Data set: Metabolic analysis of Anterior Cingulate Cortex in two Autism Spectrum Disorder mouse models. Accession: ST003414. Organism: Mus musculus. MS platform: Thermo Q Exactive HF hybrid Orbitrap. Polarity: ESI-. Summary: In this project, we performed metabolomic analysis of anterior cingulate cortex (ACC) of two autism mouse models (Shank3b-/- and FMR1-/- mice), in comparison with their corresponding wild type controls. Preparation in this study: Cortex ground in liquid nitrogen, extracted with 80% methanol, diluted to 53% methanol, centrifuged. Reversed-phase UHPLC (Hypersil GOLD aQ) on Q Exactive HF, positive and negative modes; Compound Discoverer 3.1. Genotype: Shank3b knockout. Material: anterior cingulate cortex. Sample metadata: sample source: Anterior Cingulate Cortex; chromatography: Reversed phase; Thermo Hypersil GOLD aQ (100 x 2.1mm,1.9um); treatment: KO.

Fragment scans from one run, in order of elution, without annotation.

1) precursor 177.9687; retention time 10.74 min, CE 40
59.014=100
59.997=5
66.445=5
107.260=5
110.679=5
172.969=7

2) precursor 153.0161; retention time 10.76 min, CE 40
73.063=4
133.010=100
153.017=22

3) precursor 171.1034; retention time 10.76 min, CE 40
80.979=7
171.103=100

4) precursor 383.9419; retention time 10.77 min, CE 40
59.014=100
219.071=19
235.975=37
302.307=23

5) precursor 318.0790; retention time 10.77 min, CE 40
59.014=71
116.929=100
117.928=45
142.925=75
200.850=26
235.975=46
302.287=33

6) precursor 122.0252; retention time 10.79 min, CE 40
66.035=49
94.030=100
122.025=74

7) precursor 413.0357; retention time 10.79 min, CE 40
149.920=81
172.113=48
235.970=58
240.813=56
302.295=100

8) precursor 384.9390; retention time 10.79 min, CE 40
59.014=100
81.484=18
85.458=21
96.665=20
126.748=20
141.533=20
203.302=24
207.980=27

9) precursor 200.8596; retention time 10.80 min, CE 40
59.014=6
99.926=100
100.926=3
200.860=70

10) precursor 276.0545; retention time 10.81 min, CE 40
53.083=16
63.061=17
130.017=89
131.014=100
142.926=19
143.925=25
144.033=39
145.030=40
232.048=26
264.002=19
276.054=40

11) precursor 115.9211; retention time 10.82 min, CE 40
99.926=41
115.921=100

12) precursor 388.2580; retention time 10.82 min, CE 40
59.014=58
65.520=52
72.728=67
74.186=50
91.515=55
164.507=54
302.288=100
369.832=59

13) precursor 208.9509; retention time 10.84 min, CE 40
59.014=22
107.128=11
107.926=11
142.093=12
163.802=13
177.903=13
178.911=100
208.952=24

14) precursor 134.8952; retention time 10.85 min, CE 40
99.926=6
117.920=1
134.895=100

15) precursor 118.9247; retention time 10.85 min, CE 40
67.954=1
99.926=2
100.926=1
101.024=1
101.924=5
118.925=100

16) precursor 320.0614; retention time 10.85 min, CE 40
72.097=71
87.030=60
93.091=74
99.058=83
191.952=67
302.298=100

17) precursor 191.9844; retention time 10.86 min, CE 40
59.014=100
106.927=3
107.926=4
129.907=3

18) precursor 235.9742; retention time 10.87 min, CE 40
59.014=100
191.985=8
208.951=3
235.974=5

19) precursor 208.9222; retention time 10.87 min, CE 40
59.014=13
78.959=27
129.917=13
178.911=100
208.921=11

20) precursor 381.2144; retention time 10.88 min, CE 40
54.254=22
59.014=100
100.710=24
133.724=26
140.806=26
148.366=25
228.565=26

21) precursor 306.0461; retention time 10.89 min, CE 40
85.883=20
130.018=20
131.014=22
174.025=88
175.021=69
288.037=100
302.286=23

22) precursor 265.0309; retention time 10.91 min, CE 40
131.014=24
133.010=100
142.925=41
221.024=20
247.019=11
265.032=33

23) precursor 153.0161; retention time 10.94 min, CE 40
84.967=5
127.168=5
133.010=100
153.017=17

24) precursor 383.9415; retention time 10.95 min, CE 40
59.014=100
70.095=19
89.911=20
126.849=23
210.910=20
235.975=52

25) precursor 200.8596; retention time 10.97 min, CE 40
59.014=5
99.926=100
100.926=3
200.860=68

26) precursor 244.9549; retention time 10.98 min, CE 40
142.925=100
143.926=8
244.955=52

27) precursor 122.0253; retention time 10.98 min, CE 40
66.035=42
94.030=100
122.025=93

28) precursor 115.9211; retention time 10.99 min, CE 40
99.926=40
100.926=1
115.921=100

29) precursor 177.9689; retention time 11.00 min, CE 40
50.136=6
57.581=6
57.717=6
59.014=100
68.050=6
72.166=6
90.298=5
91.544=5
100.224=5
101.145=5
104.209=6
111.160=5
151.955=6

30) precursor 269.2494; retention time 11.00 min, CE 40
63.218=19
269.249=100
